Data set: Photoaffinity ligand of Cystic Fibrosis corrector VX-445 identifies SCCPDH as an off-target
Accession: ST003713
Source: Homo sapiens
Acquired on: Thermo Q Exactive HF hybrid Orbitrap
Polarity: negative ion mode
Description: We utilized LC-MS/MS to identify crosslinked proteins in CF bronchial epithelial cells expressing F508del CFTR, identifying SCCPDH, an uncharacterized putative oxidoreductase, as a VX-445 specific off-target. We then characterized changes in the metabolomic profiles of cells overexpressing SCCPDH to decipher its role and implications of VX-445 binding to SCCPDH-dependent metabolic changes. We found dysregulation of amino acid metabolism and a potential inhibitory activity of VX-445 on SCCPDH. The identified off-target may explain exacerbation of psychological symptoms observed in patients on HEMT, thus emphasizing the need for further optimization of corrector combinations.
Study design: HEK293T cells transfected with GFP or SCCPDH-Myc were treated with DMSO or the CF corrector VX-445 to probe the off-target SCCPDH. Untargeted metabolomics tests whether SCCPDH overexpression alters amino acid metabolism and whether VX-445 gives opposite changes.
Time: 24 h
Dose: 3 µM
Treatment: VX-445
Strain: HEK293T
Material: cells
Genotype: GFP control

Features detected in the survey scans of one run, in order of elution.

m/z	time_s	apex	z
255.026	239	3.0e4	-
109.040	239	2.3e4	-
330.117	239	3.5e4	-
116.995	239	3.5e4	-
191.013	239	2.9e4	-
144.102	239	6.4e4	-
73.029	239	4.6e4	-
188.092	239	4.2e4	-
333.018	239	3.8e4	-
273.017	240	6.4e4	-
152.996	240	5.1e4	-
186.998	240	4.2e4	-
258.059	240	3.1e4	-
214.151	240	2.5e4	-
94.995	240	8.3e4	-
226.995	240	5.2e4	-
102.056	240	3.1e4	-
269.005	240	3.0e4	-
197.003	240	2.6e4	-
121.040	240	2.3e4	-
134.046	241	1.7e5	1
214.033	241	5.1e4	-
169.008	241	2.2e4	-
262.130	241	5.8e4	-
176.997	241	5.2e4	-
141.016	241	2.6e4	-
205.009	241	2.5e4	-
134.865	241	1.0e5	-
185.003	241	2.2e4	-
230.989	241	2.2e4	-
213.148	242	2.0e5	-
139.984	242	1.6e5	-
319.002	242	4.2e4	-
214.993	242	2.6e4	-
171.007	242	2.6e4	-
212.998	242	3.2e4	-
136.861	242	2.2e4	-
231.931	242	1.7e5	-
387.026	242	4.0e4	-
159.007	242	3.4e4	-
236.999	242	2.7e4	-
529.030	242	2.5e4	-
235.003	242	2.2e4	-
451.039	243	2.3e4	-
212.998	244	2.4e4	-
84.009	244	2.6e4	-
326.903	244	2.3e4	-
95.025	244	2.3e4	-
332.997	244	2.3e4	-
254.990	245	2.7e4	-
160.841	245	6.2e4	-
162.838	245	5.8e4	-
218.988	245	3.2e4	-
128.996	246	4.3e4	-
165.076	247	3.6e4	-
146.965	247	5.8e4	-
475.023	249	2.4e4	-
407.037	249	5.2e4	-
361.093	249	4.0e4	-
106.040	250	6.3e4	-
189.040	250	6.0e4	-
383.075	250	3.2e4	-
385.055	252	4.1e4	-
334.057	252	9.7e4	1
340.052	252	2.8e4	-
565.113	252	1.8e5	1
542.134	252	3.2e4	-
416.992	252	3.1e4	-
633.101	253	5.0e4	1
837.184	253	4.1e4	1
815.202	253	4.2e4	-
339.049	253	2.1e5	-
432.130	254	4.8e4	-
160.061	254	1.9e5	-
261.088	255	2.7e4	-
106.040	255	9.9e4	-
187.860	255	4.8e4	-
623.072	255	3.5e4	-
189.857	255	3.4e4	-
141.867	255	2.3e4	-
433.900	255	2.5e4	-
329.020	256	8.8e4	1
601.090	256	5.0e4	1
315.833	256	3.9e4	-
317.830	256	2.7e4	-
197.800	256	2.9e4	-
195.804	256	2.8e4	-
158.846	256	1.3e5	-
207.836	257	2.3e5	-
197.802	257	6.4e4	-
195.805	257	5.1e4	-
215.886	257	4.6e4	-
217.865	257	4.0e4	-
162.834	257	2.9e4	-
271.053	257	2.7e4	-
386.979	257	2.7e4	-
582.108	257	2.2e4	-
127.869	257	1.9e5	-
181.837	257	1.4e5	-
213.889	257	6.7e4	-
195.805	257	6.7e4	-
364.997	257	3.3e4	-
183.834	258	4.7e4	-
215.868	258	4.4e4	-
149.045	258	2.3e4	-
179.840	258	1.7e5	-
209.833	258	1.3e5	-
197.802	258	7.4e4	-
581.104	258	7.1e4	-
195.816	258	7.0e4	-
168.077	258	5.9e4	-
195.806	258	5.9e4	-
161.849	258	5.0e4	-
129.866	258	3.5e4	-
203.844	258	2.9e4	-
168.835	258	2.9e4	-
165.843	258	2.7e4	-
123.877	258	2.5e4	-
139.019	258	1.2e5	-
163.846	258	4.1e4	-
162.834	258	3.1e4	-
280.070	258	3.0e4	-
134.894	258	1.3e5	-
118.000	259	7.1e4	-
197.038	259	4.0e4	-
102.019	259	3.5e4	-
199.035	259	3.4e4	-
481.013	259	3.2e4	-
270.065	259	2.0e5	-
306.041	259	8.8e4	-
172.842	259	4.3e4	-
278.073	259	3.2e4	-
267.074	259	1.0e5	-
197.803	259	5.8e4	-
152.883	259	3.9e4	-
199.799	259	3.2e4	-
256.994	259	2.4e4	-
275.071	259	2.4e4	-
353.004	259	2.3e4	-
303.050	260	4.4e4	-
150.886	260	3.5e4	-
479.016	260	2.5e4	-
352.105	260	2.3e4	-
96.969	260	2.3e5	-
310.039	260	8.3e4	-
136.862	260	7.9e4	-
201.040	260	2.6e4	-
197.756	260	2.2e4	-
469.029	260	2.6e4	-
263.889	260	2.3e4	-
351.102	261	9.9e4	-
185.006	261	3.1e4	-
167.836	261	2.6e4	-
159.844	261	1.9e5	-
156.865	261	3.3e4	-
302.991	261	3.2e4	-
495.028	261	2.4e4	-
136.862	261	9.2e4	-
195.814	261	8.5e4	-
197.813	261	6.1e4	-
252.994	261	5.4e4	-
123.901	261	3.3e4	-
153.000	261	3.2e4	-
136.861	261	3.2e4	-
266.990	261	2.4e4	-
229.134	261	6.0e4	-
192.076	261	5.6e4	-
226.048	261	5.4e4	-
455.014	261	3.3e4	-
497.024	261	2.9e4	-
363.029	261	2.6e4	-
191.069	261	2.4e4	-
134.865	262	1.5e5	-
170.833	262	8.2e4	-
235.003	262	5.3e4	-
317.006	262	4.8e4	-
197.812	262	1.1e5	-
102.056	262	8.2e4	-
267.010	262	5.8e4	-
140.975	262	3.1e4	-
110.024	262	2.6e4	-
136.862	262	8.3e4	-
387.079	262	5.0e4	-
249.019	262	3.1e4	-
169.833	262	2.6e4	-
220.845	262	2.4e4	-
174.998	262	2.3e4	-
122.886	263	2.3e4	-
134.864	263	1.8e5	-
399.009	263	4.4e4	-
220.987	263	4.3e4	-
157.862	263	4.3e4	-
210.930	263	4.2e4	-
335.796	263	3.2e4	-
352.988	263	2.6e4	-
180.859	263	2.6e4	-
323.107	263	2.4e4	-
128.034	263	3.9e4	-
135.894	263	3.3e4	-
333.800	263	3.2e4	-
